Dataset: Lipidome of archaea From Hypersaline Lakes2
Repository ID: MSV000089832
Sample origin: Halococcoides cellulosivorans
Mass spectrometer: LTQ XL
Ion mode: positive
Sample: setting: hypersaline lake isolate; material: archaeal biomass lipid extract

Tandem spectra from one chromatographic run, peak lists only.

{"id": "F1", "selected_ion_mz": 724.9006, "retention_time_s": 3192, "mz": [177.2204, 199.2313, 221.2747, 251.8537, 265.1625, 282.1764, 309.3756, 317.8065, 339.2134, 341.3257, 353.1765, 355.7521, 376.9349, 377.9373, 383.1519, 399.7119, 591.0054, 591.6392, 673.1924, 694.8466, 716.1617, 717.3133], "ab": [31, 13, 37, 27, 24, 16, 18, 13, 17, 14, 14, 23, 16, 23, 14, 15, 100, 74, 25, 30, 97, 37]}

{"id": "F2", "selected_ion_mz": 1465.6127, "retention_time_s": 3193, "mz": [722.4708, 1276.7291, 1313.8490, 1315.0845, 1371.7566, 1373.6423, 1400.9037, 1403.9763, 1405.2919, 1406.8251, 1408.6326, 1409.3831, 1410.0042, 1410.7402, 1417.0275, 1440.0222, 1441.7081, 1442.6219, 1445.3207, 1451.4598, 1462.4905, 1463.1622], "ab": [15, 12, 16, 16, 16, 20, 13, 21, 31, 21, 23, 15, 17, 24, 13, 32, 100, 17, 18, 23, 72, 35]}

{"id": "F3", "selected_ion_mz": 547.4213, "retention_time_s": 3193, "mz": [175.2180, 177.1837, 219.1870, 221.1391, 265.2184, 283.3253, 309.3228, 311.3026, 327.3298, 353.3184, 354.3010, 371.4122, 397.3283, 415.4838, 416.3457, 441.3711, 459.3716, 460.3580, 485.3979, 503.4861, 504.5064, 529.4001], "ab": [15, 100, 9, 44, 43, 15, 56, 7, 16, 49, 10, 14, 23, 23, 6, 30, 82, 17, 12, 77, 19, 32]}

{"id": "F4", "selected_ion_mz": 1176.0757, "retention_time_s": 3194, "mz": [565.5165, 593.4166, 594.3990, 604.4514, 651.5491, 683.6600, 818.6902, 887.7873, 964.1041, 1063.2150, 1108.8215, 1114.2555, 1125.2463, 1127.9375, 1128.7418, 1132.4241, 1134.2754, 1135.8635, 1147.6458, 1167.8362, 1173.2705, 1174.2843], "ab": [8, 32, 13, 5, 6, 5, 6, 5, 5, 4, 14, 10, 8, 100, 26, 9, 9, 5, 16, 9, 9, 11]}

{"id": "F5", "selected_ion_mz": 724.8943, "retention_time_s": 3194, "mz": [177.0983, 221.1191, 229.8138, 265.1562, 273.7031, 295.7717, 309.1706, 353.2608, 355.0631, 356.0338, 377.9247, 383.3712, 399.9206, 590.9250, 591.6625, 663.6542, 672.1906, 673.2194, 694.1889, 695.2760, 716.2211, 717.2238], "ab": [22, 32, 21, 21, 23, 24, 21, 15, 18, 20, 21, 20, 17, 86, 70, 17, 26, 26, 22, 33, 100, 28]}

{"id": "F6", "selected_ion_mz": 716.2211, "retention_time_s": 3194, "mz": [177.2076, 221.2309, 251.7267, 273.9081, 295.7906, 353.4319, 355.0112, 376.8536, 377.9599, 397.0264, 420.6656, 503.4160, 515.7142, 550.6944, 552.6943, 575.0848, 590.9632, 591.9224, 631.4752, 651.4938, 662.5925, 685.5587], "ab": [16, 29, 25, 44, 13, 29, 31, 13, 12, 22, 12, 19, 16, 15, 23, 21, 100, 65, 16, 12, 18, 12]}

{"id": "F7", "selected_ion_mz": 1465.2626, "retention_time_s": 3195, "mz": [722.3804, 1212.6375, 1244.8752, 1254.1321, 1311.8531, 1312.8851, 1313.8177, 1315.1202, 1322.8629, 1375.5167, 1387.7880, 1404.9196, 1405.8640, 1408.0193, 1409.3383, 1412.0765, 1429.6410, 1435.5935, 1441.8934, 1442.6805, 1462.1971, 1463.1335], "ab": [13, 20, 19, 14, 16, 21, 47, 25, 17, 16, 34, 76, 98, 12, 16, 12, 27, 33, 35, 27, 100, 16]}

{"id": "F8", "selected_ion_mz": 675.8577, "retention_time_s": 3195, "mz": [177.1967, 221.2742, 229.7856, 265.1812, 273.8707, 295.7317, 306.0509, 327.6695, 329.2872, 349.9276, 371.7011, 393.9012, 560.2327, 569.1960, 570.0992, 623.2943, 645.2519, 657.3283, 658.4092, 659.1332, 667.0493, 667.7328], "ab": [9, 9, 14, 7, 12, 11, 8, 16, 10, 17, 10, 8, 10, 54, 12, 20, 16, 8, 10, 9, 100, 34]}

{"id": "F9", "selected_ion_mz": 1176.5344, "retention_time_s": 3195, "mz": [229.2110, 593.4102, 594.4055, 650.3589, 737.3776, 818.6277, 1097.1051, 1108.1699, 1109.3182, 1124.9133, 1128.3115, 1131.3206, 1132.0815, 1142.0715, 1143.5496, 1144.5376, 1147.5608, 1148.3237, 1158.8549, 1165.1257, 1166.5100, 1173.9819], "ab": [12, 93, 20, 17, 14, 15, 18, 11, 13, 9, 100, 20, 11, 15, 24, 16, 29, 22, 13, 30, 16, 37]}

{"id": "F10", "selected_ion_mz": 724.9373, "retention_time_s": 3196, "mz": [177.1961, 221.1440, 229.7367, 251.7968, 265.2217, 273.8615, 295.7718, 309.3591, 377.0125, 378.0272, 383.2271, 385.3991, 421.4546, 591.1743, 592.0944, 663.6614, 672.3784, 673.1450, 694.8846, 707.6703, 716.3093, 717.3237], "ab": [17, 24, 17, 19, 20, 14, 18, 20, 15, 13, 10, 13, 11, 82, 17, 11, 15, 15, 18, 14, 100, 15]}

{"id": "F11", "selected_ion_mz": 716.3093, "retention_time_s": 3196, "mz": [219.2659, 221.1993, 222.9260, 229.7691, 295.9830, 338.8537, 383.1055, 398.6993, 421.1867, 427.4089, 472.4695, 574.4706, 576.2086, 582.9301, 591.0232, 641.1944, 661.0781, 672.4556, 694.3826, 696.4952, 705.3484, 708.8434], "ab": [15, 29, 8, 18, 8, 8, 28, 43, 13, 10, 13, 12, 9, 16, 100, 24, 8, 13, 20, 11, 8, 9]}

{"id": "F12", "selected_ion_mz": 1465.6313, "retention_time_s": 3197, "mz": [1245.9261, 1311.7941, 1313.7944, 1350.9993, 1351.8088, 1371.2267, 1388.3684, 1404.4464, 1405.2635, 1406.1556, 1409.2064, 1413.0748, 1426.8488, 1429.8051, 1435.0570, 1436.2660, 1441.9078, 1443.0604, 1446.3206, 1450.9904, 1462.4642, 1463.3722], "ab": [13, 24, 16, 28, 27, 20, 23, 40, 100, 18, 22, 14, 16, 45, 14, 24, 80, 18, 19, 38, 59, 14]}

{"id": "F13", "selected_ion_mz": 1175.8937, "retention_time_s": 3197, "mz": [300.2114, 565.5233, 593.4431, 594.5121, 625.4814, 737.6359, 836.6946, 1081.4012, 1114.1741, 1114.9060, 1115.6692, 1128.0144, 1128.8492, 1129.7948, 1131.1938, 1132.0868, 1146.5599, 1148.0435, 1156.7994, 1161.6625, 1172.9924, 1174.3867], "ab": [13, 11, 48, 27, 8, 13, 9, 12, 9, 9, 10, 100, 32, 10, 13, 16, 9, 13, 11, 9, 17, 23]}

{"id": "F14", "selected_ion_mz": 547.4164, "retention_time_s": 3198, "mz": [133.0841, 134.1346, 175.1727, 177.1295, 178.1852, 219.2612, 221.1047, 265.1818, 267.2215, 283.2018, 309.2091, 353.2575, 371.3475, 397.2595, 415.4649, 441.3383, 459.3993, 460.4138, 485.4304, 503.4380, 504.4557, 529.4260], "ab": [100, 8, 14, 95, 8, 11, 54, 42, 7, 11, 47, 40, 18, 27, 21, 27, 74, 16, 8, 91, 15, 32]}

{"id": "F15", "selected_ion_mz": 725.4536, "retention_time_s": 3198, "mz": [177.1171, 221.1800, 229.8208, 265.2708, 273.7298, 309.3859, 317.8551, 354.8255, 355.7195, 377.0420, 383.3608, 398.7940, 399.8177, 538.0349, 591.2580, 672.2724, 673.2707, 694.1659, 696.3954, 707.7213, 716.1847, 717.1989], "ab": [11, 14, 8, 7, 13, 8, 8, 6, 6, 9, 6, 8, 6, 7, 53, 7, 5, 9, 6, 8, 100, 23]}

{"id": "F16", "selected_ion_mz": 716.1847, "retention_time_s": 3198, "mz": [221.2207, 265.0959, 273.8599, 283.2864, 309.2799, 339.2031, 354.6533, 355.6794, 376.7072, 398.7502, 421.0082, 568.9983, 582.8010, 591.0366, 594.7675, 647.3736, 650.3774, 663.4141, 671.9814, 672.6758, 682.4856, 694.1874], "ab": [35, 14, 11, 16, 12, 13, 10, 12, 18, 12, 18, 21, 22, 100, 13, 10, 10, 11, 30, 11, 12, 23]}

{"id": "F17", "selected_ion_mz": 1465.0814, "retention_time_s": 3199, "mz": [1213.7390, 1216.5554, 1311.6229, 1312.9276, 1314.0127, 1314.9161, 1360.1300, 1404.7308, 1405.5651, 1406.8038, 1408.3302, 1409.1461, 1413.9313, 1428.9943, 1435.1072, 1436.0554, 1438.6415, 1441.6267, 1442.3129, 1451.2640, 1461.8589, 1462.5511], "ab": [6, 6, 13, 11, 10, 15, 6, 100, 75, 13, 7, 7, 6, 16, 25, 10, 6, 9, 7, 5, 27, 36]}

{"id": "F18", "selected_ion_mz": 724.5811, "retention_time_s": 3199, "mz": [177.1933, 207.7702, 221.1615, 229.7717, 265.1159, 273.8225, 282.2753, 295.8540, 309.2565, 326.4040, 339.4020, 353.2208, 376.9751, 398.9211, 590.9632, 591.6099, 672.2824, 673.1595, 694.3547, 695.2354, 707.8769, 716.2718], "ab": [20, 20, 32, 19, 23, 24, 16, 31, 15, 17, 21, 14, 18, 14, 98, 62, 18, 21, 36, 23, 16, 100]}

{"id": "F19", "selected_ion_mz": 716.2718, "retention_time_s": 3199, "mz": [295.9116, 326.2385, 353.2281, 375.9612, 376.8341, 421.3048, 448.8664, 470.7425, 485.1790, 503.5389, 529.3738, 547.5546, 575.1846, 582.3729, 590.9453, 591.6092, 593.6685, 621.6658, 663.7761, 672.3517, 673.2155, 703.8060], "ab": [41, 11, 41, 30, 11, 11, 11, 13, 16, 10, 12, 26, 18, 24, 100, 20, 21, 11, 14, 17, 13, 12]}

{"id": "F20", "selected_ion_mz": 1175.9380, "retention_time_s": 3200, "mz": [300.2703, 593.4487, 594.5135, 650.5025, 737.7083, 818.6827, 1097.0897, 1098.0624, 1108.3392, 1113.9482, 1121.2041, 1124.2739, 1127.4344, 1128.2903, 1131.8596, 1147.5017, 1152.0095, 1160.5939, 1161.5308, 1166.9324, 1173.0970, 1174.0681], "ab": [13, 47, 20, 15, 12, 10, 21, 10, 15, 10, 8, 11, 19, 100, 28, 38, 12, 12, 29, 10, 32, 10]}

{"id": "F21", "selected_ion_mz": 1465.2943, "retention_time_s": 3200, "mz": [1200.1006, 1214.8713, 1244.1809, 1311.9331, 1312.9088, 1314.1229, 1314.8220, 1348.4291, 1364.5961, 1395.9211, 1405.0908, 1405.9373, 1409.2463, 1410.7335, 1424.1910, 1429.6731, 1434.0438, 1436.4802, 1441.7251, 1442.6403, 1462.0663, 1463.0060], "ab": [5, 7, 8, 19, 17, 22, 6, 10, 8, 6, 100, 31, 14, 10, 12, 19, 10, 9, 34, 9, 30, 9]}

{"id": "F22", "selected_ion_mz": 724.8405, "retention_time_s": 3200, "mz": [177.1616, 221.2276, 229.8175, 251.8110, 265.1119, 273.9956, 282.2913, 295.6830, 353.3161, 355.1061, 376.9579, 383.4554, 398.8928, 420.8689, 590.9513, 591.6163, 672.2119, 673.2566, 694.2648, 696.4724, 716.2145, 717.1596], "ab": [14, 27, 18, 27, 17, 16, 12, 14, 12, 15, 23, 14, 22, 15, 70, 54, 22, 13, 29, 14, 100, 15]}

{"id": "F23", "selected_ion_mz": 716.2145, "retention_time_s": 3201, "mz": [207.8130, 229.0390, 238.2979, 251.8262, 265.1949, 273.8239, 282.2812, 309.3376, 332.8423, 353.7381, 354.7291, 376.8911, 383.4472, 388.3677, 506.4538, 538.1769, 569.1688, 590.9239, 591.7855, 662.7182, 672.3912, 694.1462], "ab": [12, 8, 12, 28, 13, 26, 10, 11, 10, 15, 24, 27, 13, 8, 14, 13, 15, 100, 14, 8, 11, 8]}

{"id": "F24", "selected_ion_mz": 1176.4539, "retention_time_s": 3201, "mz": [593.3823, 594.4193, 625.4811, 650.5397, 682.4357, 737.5766, 738.6207, 818.4340, 1080.4774, 1097.5731, 1098.3210, 1109.0480, 1109.9482, 1112.5793, 1124.5162, 1125.6917, 1128.2253, 1131.5375, 1132.6384, 1147.5057, 1166.2751, 1173.8561], "ab": [67, 35, 7, 22, 6, 14, 6, 11, 7, 9, 16, 11, 6, 10, 7, 6, 100, 26, 14, 10, 8, 11]}

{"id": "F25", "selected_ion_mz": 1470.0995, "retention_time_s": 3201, "mz": [593.4735, 625.5833, 650.5343, 819.6619, 1277.3057, 1315.1969, 1348.0353, 1371.4696, 1372.3445, 1409.2267, 1410.1250, 1411.0284, 1411.8275, 1414.8785, 1434.1278, 1439.0585, 1441.4824, 1442.4513, 1443.2723, 1444.2177, 1455.8011, 1467.3206], "ab": [8, 6, 6, 6, 15, 9, 33, 16, 13, 32, 86, 17, 6, 6, 9, 6, 26, 100, 47, 11, 6, 8]}

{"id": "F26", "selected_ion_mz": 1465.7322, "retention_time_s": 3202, "mz": [722.5044, 1276.7902, 1311.9020, 1356.7902, 1365.6599, 1371.6134, 1386.7419, 1404.0067, 1405.5270, 1406.2811, 1407.5400, 1408.4377, 1425.5927, 1430.3656, 1435.3380, 1441.0109, 1442.1399, 1443.0973, 1445.4568, 1457.4130, 1462.3271, 1463.1482], "ab": [21, 50, 16, 13, 26, 13, 19, 12, 100, 41, 32, 18, 11, 24, 30, 33, 41, 12, 15, 12, 90, 17]}

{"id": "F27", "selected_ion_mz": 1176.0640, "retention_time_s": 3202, "mz": [300.2782, 565.4001, 593.4564, 594.5779, 650.5745, 651.6091, 818.5842, 819.5081, 1096.9460, 1108.5072, 1114.5792, 1124.5438, 1128.2301, 1131.2825, 1132.5485, 1147.3647, 1148.2651, 1156.0610, 1160.6091, 1161.7384, 1172.9512, 1173.8527], "ab": [6, 11, 41, 15, 13, 5, 10, 6, 7, 10, 7, 8, 100, 13, 10, 34, 5, 9, 12, 9, 9, 10]}

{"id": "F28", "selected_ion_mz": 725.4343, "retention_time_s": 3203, "mz": [177.1432, 221.2465, 265.2163, 273.8226, 295.7533, 309.3445, 339.3607, 353.2646, 354.8251, 376.9962, 398.7145, 399.6927, 420.9717, 516.1052, 591.1398, 592.1906, 672.2606, 673.1922, 694.3010, 695.1134, 716.2606, 717.2194], "ab": [9, 13, 8, 14, 11, 6, 11, 6, 9, 8, 5, 6, 5, 6, 46, 6, 12, 6, 16, 5, 100, 14]}

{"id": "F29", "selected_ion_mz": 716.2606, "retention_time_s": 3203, "mz": [177.1806, 221.1979, 264.9909, 283.3168, 296.1980, 326.2335, 332.9561, 339.1575, 354.8839, 361.7404, 383.2411, 397.9854, 406.0130, 464.5318, 573.4116, 590.8820, 603.6275, 638.4561, 649.9650, 671.9354, 694.1652, 696.6403], "ab": [31, 32, 26, 19, 15, 15, 14, 25, 15, 13, 18, 15, 16, 16, 19, 100, 13, 17, 13, 23, 46, 16]}

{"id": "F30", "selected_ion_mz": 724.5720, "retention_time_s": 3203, "mz": [177.1738, 221.1806, 265.2763, 273.8543, 282.3231, 295.6998, 309.2358, 317.6924, 353.2708, 354.9873, 376.8360, 383.4529, 398.8590, 442.9797, 590.9315, 591.5864, 650.1113, 672.2748, 694.0255, 694.8234, 707.4564, 716.2834], "ab": [24, 27, 12, 23, 11, 29, 13, 16, 14, 23, 17, 16, 22, 12, 61, 55, 11, 22, 12, 15, 15, 100]}

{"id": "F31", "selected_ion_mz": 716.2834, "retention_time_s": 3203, "mz": [265.2299, 282.2829, 295.7074, 326.3901, 354.6715, 377.0107, 383.3955, 384.4184, 398.8518, 421.4490, 436.9700, 515.7225, 546.9636, 552.8724, 590.9567, 591.6002, 650.8939, 663.0836, 672.4235, 691.4473, 694.2822, 707.3006], "ab": [26, 13, 20, 12, 24, 20, 33, 12, 25, 16, 29, 16, 23, 19, 100, 26, 15, 17, 25, 16, 26, 22]}

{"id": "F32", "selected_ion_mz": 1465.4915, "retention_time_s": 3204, "mz": [1212.9542, 1313.1876, 1314.6727, 1326.7455, 1355.3785, 1371.2291, 1405.0680, 1405.9423, 1406.9200, 1408.0933, 1427.4657, 1429.5988, 1435.4525, 1436.2029, 1438.3854, 1440.8737, 1441.9972, 1443.6968, 1451.2919, 1454.8584, 1457.6276, 1462.1639], "ab": [11, 28, 30, 12, 12, 21, 100, 18, 9, 17, 15, 55, 11, 12, 12, 15, 66, 34, 16, 17, 10, 35]}

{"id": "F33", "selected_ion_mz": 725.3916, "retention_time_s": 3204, "mz": [177.1203, 221.2184, 265.2105, 273.8189, 282.3250, 295.7120, 309.3108, 317.8840, 353.3033, 377.0811, 383.3355, 398.7672, 559.6243, 591.1583, 592.1498, 672.1531, 693.9090, 694.6913, 707.7825, 715.6198, 716.2693, 717.1754], "ab": [11, 14, 12, 14, 7, 13, 10, 8, 8, 18, 10, 8, 7, 61, 13, 14, 8, 14, 8, 10, 100, 26]}

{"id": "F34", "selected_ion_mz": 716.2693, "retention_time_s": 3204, "mz": [177.1465, 194.1509, 251.8466, 265.2205, 273.7104, 283.2318, 309.1607, 310.9952, 339.3322, 354.9386, 371.3467, 376.7852, 397.4725, 485.7408, 527.1426, 559.7315, 582.1798, 591.2782, 597.0613, 647.3748, 663.1730, 694.2330], "ab": [29, 12, 19, 10, 10, 15, 11, 12, 26, 10, 10, 51, 11, 10, 11, 29, 12, 100, 16, 20, 13, 51]}

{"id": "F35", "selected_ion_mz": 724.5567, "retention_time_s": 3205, "mz": [177.1320, 221.1955, 251.7741, 265.2156, 273.7387, 309.2200, 326.2971, 353.3835, 354.9908, 376.6970, 383.4115, 398.7168, 399.7069, 472.0768, 515.8420, 590.9324, 591.5953, 672.3878, 694.4107, 707.3329, 708.2805, 716.2728], "ab": [19, 31, 28, 23, 18, 18, 14, 14, 17, 11, 19, 14, 12, 12, 11, 76, 68, 31, 21, 15, 13, 100]}

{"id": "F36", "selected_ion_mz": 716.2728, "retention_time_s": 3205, "mz": [250.7858, 309.1391, 326.4001, 377.1573, 383.3944, 397.4829, 398.9095, 470.8385, 489.2953, 515.7702, 536.9589, 552.7411, 559.6911, 569.0787, 582.3559, 590.8885, 594.5556, 628.0663, 662.8876, 672.1575, 672.8165, 694.5252], "ab": [26, 19, 16, 42, 34, 34, 16, 21, 18, 32, 17, 20, 18, 21, 17, 100, 23, 18, 19, 40, 31, 16]}

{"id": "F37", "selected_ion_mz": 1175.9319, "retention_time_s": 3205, "mz": [229.2816, 593.4483, 594.3362, 603.4602, 650.4471, 737.3506, 818.5314, 1097.5615, 1098.3518, 1108.0958, 1109.5565, 1113.7469, 1127.9673, 1128.7085, 1131.3674, 1132.1862, 1146.9133, 1147.9493, 1160.7909, 1161.9895, 1166.8293, 1174.4280], "ab": [10, 80, 37, 12, 15, 19, 17, 14, 13, 9, 14, 11, 100, 33, 67, 11, 22, 10, 24, 10, 11, 14]}

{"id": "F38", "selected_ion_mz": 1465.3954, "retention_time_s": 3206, "mz": [723.3694, 1213.2570, 1311.8778, 1314.0206, 1315.1671, 1371.0736, 1374.3256, 1388.2603, 1399.6708, 1402.7435, 1404.4723, 1405.2089, 1406.1967, 1408.9565, 1409.6085, 1413.0304, 1434.2794, 1435.4053, 1436.4806, 1441.9589, 1462.0563, 1462.9298], "ab": [10, 15, 14, 11, 16, 23, 10, 12, 23, 10, 19, 100, 27, 21, 19, 10, 18, 46, 9, 30, 29, 28]}

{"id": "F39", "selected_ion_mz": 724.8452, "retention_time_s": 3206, "mz": [221.2124, 229.7397, 265.2533, 273.7119, 295.7321, 309.2877, 339.2550, 354.7276, 377.0380, 383.1902, 398.6606, 591.1555, 592.1862, 663.2542, 671.9619, 672.5693, 673.2072, 694.2320, 695.2225, 715.2830, 716.0037, 716.7837], "ab": [24, 25, 14, 33, 27, 18, 25, 14, 19, 15, 17, 100, 18, 17, 17, 14, 16, 27, 17, 15, 91, 38]}

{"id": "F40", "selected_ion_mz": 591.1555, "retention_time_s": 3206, "mz": [177.1994, 178.1218, 199.2009, 221.1605, 229.8491, 251.7359, 265.2522, 273.1568, 273.9356, 283.0930, 295.7244, 296.3520, 317.8052, 328.3868, 472.2207, 493.7494, 515.8302, 537.8746, 547.1733, 561.8101, 568.9904, 582.5299], "ab": [30, 24, 31, 68, 100, 36, 31, 22, 82, 23, 45, 32, 15, 20, 33, 52, 47, 22, 90, 26, 40, 79]}

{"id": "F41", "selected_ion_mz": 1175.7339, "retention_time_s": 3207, "mz": [300.2476, 593.4526, 594.5076, 650.4691, 737.5834, 818.5859, 819.4933, 1097.7809, 1108.5684, 1109.5804, 1114.0044, 1127.8318, 1128.5470, 1129.1875, 1131.3864, 1132.2827, 1147.7629, 1154.4764, 1161.4497, 1166.5435, 1172.8496, 1174.1241], "ab": [17, 56, 22, 17, 9, 14, 8, 26, 7, 19, 12, 100, 25, 12, 27, 17, 20, 13, 41, 7, 11, 14]}

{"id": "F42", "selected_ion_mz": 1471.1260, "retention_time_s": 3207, "mz": [593.4360, 818.5448, 1348.8925, 1353.1559, 1371.0931, 1383.3215, 1389.4747, 1390.9806, 1397.4741, 1410.9653, 1411.7865, 1413.8617, 1414.9945, 1415.7589, 1431.9768, 1435.2255, 1442.5295, 1443.5485, 1448.7946, 1452.1263, 1456.8018, 1463.5582], "ab": [7, 9, 6, 5, 6, 13, 5, 5, 11, 24, 5, 5, 100, 9, 8, 6, 30, 28, 5, 6, 6, 6]}

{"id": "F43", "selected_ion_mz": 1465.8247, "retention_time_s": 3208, "mz": [1245.2863, 1296.1544, 1313.8958, 1348.1388, 1367.4042, 1371.0524, 1388.2565, 1404.1345, 1405.4684, 1406.4585, 1408.4808, 1409.4298, 1410.6124, 1413.3279, 1428.6295, 1430.7528, 1438.5262, 1442.2302, 1450.3790, 1451.3402, 1455.5289, 1462.9152], "ab": [14, 15, 16, 13, 13, 23, 12, 46, 100, 17, 14, 28, 12, 12, 21, 40, 27, 67, 11, 12, 13, 34]}

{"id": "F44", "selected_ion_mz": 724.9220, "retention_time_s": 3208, "mz": [177.1973, 221.1841, 265.1183, 273.7879, 282.3067, 295.8638, 309.1874, 339.2766, 353.1695, 354.7521, 376.9539, 420.9158, 559.8248, 590.9140, 591.5887, 672.2631, 673.1326, 694.2524, 707.3120, 708.3210, 715.9819, 716.7067], "ab": [16, 20, 14, 23, 12, 14, 17, 15, 13, 13, 24, 14, 11, 60, 57, 29, 10, 31, 11, 13, 100, 56]}

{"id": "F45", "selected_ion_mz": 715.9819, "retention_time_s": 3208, "mz": [207.8421, 251.8055, 265.0820, 273.7589, 282.3036, 294.9262, 309.2542, 316.6736, 326.0931, 354.8134, 376.8817, 383.1686, 506.8828, 509.2333, 537.7604, 550.6938, 569.3245, 590.9423, 591.7894, 672.0424, 691.5945, 694.0911], "ab": [18, 55, 18, 20, 19, 28, 16, 16, 18, 21, 20, 23, 14, 27, 22, 14, 22, 100, 17, 45, 16, 49]}

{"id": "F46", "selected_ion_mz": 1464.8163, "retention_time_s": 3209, "mz": [1212.8032, 1213.7471, 1311.8865, 1312.8477, 1313.9706, 1340.4437, 1386.9015, 1402.2032, 1402.8564, 1404.3851, 1405.0817, 1406.2286, 1408.0878, 1408.8822, 1411.1785, 1412.0935, 1429.0138, 1435.1359, 1436.2764, 1442.1488, 1461.8031, 1462.5542], "ab": [7, 10, 17, 26, 8, 7, 12, 6, 8, 63, 100, 13, 6, 9, 7, 6, 18, 13, 12, 6, 12, 9]}

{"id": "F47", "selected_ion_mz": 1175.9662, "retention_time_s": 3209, "mz": [565.5646, 593.4465, 594.3842, 595.4838, 650.4513, 737.4009, 819.6766, 836.4902, 1097.5115, 1098.4255, 1108.1144, 1128.1624, 1128.8989, 1131.1261, 1131.8557, 1147.6577, 1155.7355, 1165.4915, 1168.7729, 1169.3770, 1172.8411, 1174.3142], "ab": [12, 76, 21, 8, 18, 17, 8, 9, 12, 10, 8, 100, 15, 26, 25, 23, 9, 8, 7, 10, 11, 12]}

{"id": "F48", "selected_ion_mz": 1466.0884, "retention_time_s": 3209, "mz": [593.6222, 709.3544, 1126.7571, 1277.7456, 1311.9750, 1347.7155, 1366.7809, 1372.9410, 1377.8423, 1404.3351, 1405.3207, 1405.9452, 1407.8157, 1408.4333, 1409.1414, 1409.8444, 1429.9755, 1436.5680, 1441.4277, 1442.4188, 1443.3859, 1462.8964], "ab": [12, 11, 9, 11, 30, 23, 8, 9, 10, 100, 16, 18, 9, 15, 49, 61, 9, 11, 64, 50, 10, 25]}

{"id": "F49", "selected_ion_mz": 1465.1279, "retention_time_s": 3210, "mz": [1212.7324, 1214.9949, 1312.0159, 1312.9508, 1313.8700, 1370.8958, 1386.9512, 1402.4313, 1404.2684, 1404.9606, 1405.9796, 1408.8585, 1410.0328, 1411.9956, 1426.0118, 1430.7894, 1435.5103, 1436.5358, 1441.8263, 1442.9120, 1443.8469, 1462.0907], "ab": [7, 7, 14, 12, 7, 10, 11, 8, 16, 100, 8, 17, 14, 8, 6, 8, 19, 9, 16, 8, 7, 14]}

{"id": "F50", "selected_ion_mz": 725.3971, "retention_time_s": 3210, "mz": [229.7338, 265.1998, 273.7630, 282.2544, 309.2609, 317.8054, 339.3552, 353.3362, 354.6966, 377.0443, 383.4297, 398.6840, 421.0471, 582.5382, 591.1918, 592.1420, 672.2028, 673.2186, 694.4221, 707.6413, 715.9650, 716.8159], "ab": [9, 11, 16, 6, 9, 6, 16, 7, 9, 13, 10, 7, 7, 6, 55, 8, 19, 7, 19, 10, 100, 64]}

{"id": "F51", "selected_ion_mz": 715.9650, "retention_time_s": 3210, "mz": [221.2216, 239.0752, 251.7924, 265.1674, 295.7200, 309.2977, 376.8106, 397.3049, 398.8409, 449.9240, 473.9890, 509.4879, 550.4489, 559.8552, 590.9741, 594.7036, 606.1229, 638.5749, 650.4610, 652.4702, 672.2720, 694.3312], "ab": [35, 9, 20, 9, 28, 10, 19, 8, 15, 14, 10, 10, 16, 11, 100, 14, 13, 8, 14, 9, 10, 33]}

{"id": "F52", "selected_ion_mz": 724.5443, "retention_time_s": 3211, "mz": [177.2026, 207.7633, 221.2331, 229.7896, 265.1292, 273.7958, 282.3085, 309.2963, 339.3697, 353.2216, 354.9235, 376.8054, 383.3070, 398.7068, 590.9615, 591.7733, 672.3213, 694.2571, 695.2756, 707.3444, 715.6780, 716.3470], "ab": [24, 13, 30, 24, 17, 33, 13, 19, 27, 19, 23, 24, 15, 22, 75, 64, 24, 33, 15, 19, 22, 100]}

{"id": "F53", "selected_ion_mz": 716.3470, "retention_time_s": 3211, "mz": [221.2280, 243.8230, 277.3178, 339.3705, 340.0810, 354.7227, 420.9791, 487.1303, 494.0577, 518.4897, 547.0169, 552.1105, 582.2903, 582.9245, 590.8474, 591.7706, 606.0541, 628.0128, 653.7796, 663.2825, 672.0795, 694.0705], "ab": [24, 11, 14, 21, 22, 30, 22, 40, 13, 17, 12, 24, 38, 17, 100, 57, 13, 23, 15, 16, 81, 34]}

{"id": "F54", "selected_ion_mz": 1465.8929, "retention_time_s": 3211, "mz": [625.5702, 1214.6199, 1245.5593, 1277.1615, 1312.7914, 1314.2175, 1339.8820, 1341.9022, 1347.4854, 1348.1423, 1371.3043, 1373.5760, 1404.5739, 1405.3998, 1406.1996, 1408.6331, 1409.8114, 1436.8956, 1441.9655, 1442.9191, 1452.9753, 1463.9866], "ab": [9, 12, 12, 26, 9, 15, 11, 16, 35, 24, 13, 25, 12, 48, 19, 30, 70, 10, 100, 19, 19, 12]}

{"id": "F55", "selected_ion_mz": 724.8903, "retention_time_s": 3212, "mz": [177.1809, 221.1909, 229.8371, 251.7677, 265.2032, 273.7404, 274.3449, 309.1883, 376.6882, 377.4483, 383.2637, 398.8747, 590.9741, 591.7260, 663.0795, 672.3441, 673.1982, 694.1935, 695.1562, 707.9233, 716.3010, 717.1292], "ab": [17, 19, 13, 21, 12, 14, 8, 13, 10, 11, 15, 13, 72, 43, 11, 26, 9, 20, 10, 10, 100, 9]}

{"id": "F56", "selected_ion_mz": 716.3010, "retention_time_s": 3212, "mz": [229.8440, 251.7182, 273.7231, 317.8311, 354.8744, 376.7803, 383.1391, 420.6550, 441.5017, 493.9225, 507.0918, 547.3912, 577.5095, 582.4302, 590.9238, 596.8405, 619.0638, 640.0237, 672.2336, 684.9745, 694.1036, 706.2274], "ab": [9, 37, 26, 8, 15, 9, 12, 15, 9, 7, 7, 7, 8, 9, 100, 22, 7, 8, 10, 8, 14, 11]}

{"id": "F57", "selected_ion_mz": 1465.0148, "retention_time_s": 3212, "mz": [1214.9829, 1312.2062, 1312.9120, 1313.9913, 1314.8721, 1325.0179, 1348.0031, 1364.9977, 1373.0912, 1387.4769, 1399.2562, 1404.1252, 1404.9098, 1405.6421, 1406.9828, 1409.2299, 1412.0594, 1412.7499, 1429.1010, 1435.2402, 1436.2472, 1461.8073], "ab": [5, 6, 18, 13, 7, 4, 6, 8, 4, 6, 4, 11, 100, 24, 5, 6, 9, 4, 6, 19, 10, 7]}

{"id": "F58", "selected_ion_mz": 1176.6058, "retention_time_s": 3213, "mz": [300.3121, 379.4522, 593.4891, 594.4914, 650.5798, 737.6345, 818.5616, 836.5107, 1097.9286, 1108.5776, 1109.7744, 1124.6958, 1128.4003, 1131.4309, 1132.3351, 1147.8971, 1148.7419, 1159.9082, 1161.2261, 1170.3975, 1171.3225, 1174.3386], "ab": [14, 8, 67, 23, 10, 17, 13, 9, 21, 22, 23, 13, 100, 54, 30, 14, 11, 7, 16, 8, 16, 18]}

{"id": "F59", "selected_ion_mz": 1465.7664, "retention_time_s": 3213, "mz": [593.5968, 1213.1403, 1217.9984, 1311.9091, 1313.0203, 1314.5540, 1335.8835, 1337.4545, 1347.4773, 1371.2135, 1388.4792, 1404.2244, 1405.5599, 1409.6859, 1427.4824, 1435.2537, 1436.8162, 1441.0751, 1442.0179, 1442.7291, 1451.1381, 1462.3514], "ab": [16, 16, 11, 16, 19, 23, 14, 21, 17, 13, 17, 22, 100, 28, 15, 26, 16, 15, 58, 32, 37, 49]}

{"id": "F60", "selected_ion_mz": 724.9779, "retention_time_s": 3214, "mz": [177.0537, 207.8158, 221.0878, 251.8487, 265.2119, 309.1497, 326.3569, 339.1536, 353.2262, 376.9167, 383.4164, 398.7495, 399.3709, 442.8401, 515.7320, 591.1318, 592.1938, 672.3193, 694.2886, 707.5123, 715.9855, 716.7884], "ab": [17, 10, 20, 20, 13, 11, 10, 13, 10, 15, 14, 15, 12, 10, 9, 93, 12, 19, 27, 10, 100, 47]}

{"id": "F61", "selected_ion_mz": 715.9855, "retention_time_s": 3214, "mz": [177.1238, 199.1855, 251.7580, 267.3149, 273.9288, 296.0078, 311.1088, 326.6552, 354.7516, 376.8801, 397.2674, 420.9515, 441.7516, 485.3978, 569.5168, 582.4713, 590.9621, 591.6209, 601.0925, 652.5516, 672.3174, 694.0049], "ab": [16, 16, 28, 9, 26, 9, 12, 11, 22, 63, 12, 11, 16, 18, 16, 19, 100, 12, 9, 23, 21, 27]}

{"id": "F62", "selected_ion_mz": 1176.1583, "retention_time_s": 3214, "mz": [300.2735, 565.4749, 593.4697, 594.5123, 650.5520, 737.4770, 738.6516, 818.4832, 1097.3872, 1098.0822, 1109.5219, 1113.9229, 1128.0549, 1129.1453, 1131.8848, 1147.6222, 1148.5627, 1157.9241, 1161.8387, 1166.8877, 1173.0925, 1174.0151], "ab": [16, 10, 83, 31, 12, 20, 10, 19, 20, 17, 9, 10, 100, 27, 28, 21, 11, 10, 15, 13, 10, 19]}

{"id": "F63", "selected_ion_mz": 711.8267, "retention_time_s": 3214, "mz": [177.1416, 221.2618, 229.8356, 265.2083, 273.8029, 295.8181, 309.2887, 313.3077, 319.9592, 341.8580, 353.3232, 357.2974, 363.8545, 385.8793, 591.1007, 592.0696, 650.1961, 659.2882, 681.2805, 693.1379, 694.3466, 703.2019], "ab": [11, 15, 11, 10, 13, 7, 6, 9, 8, 14, 6, 11, 10, 15, 45, 7, 7, 20, 14, 8, 10, 100]}
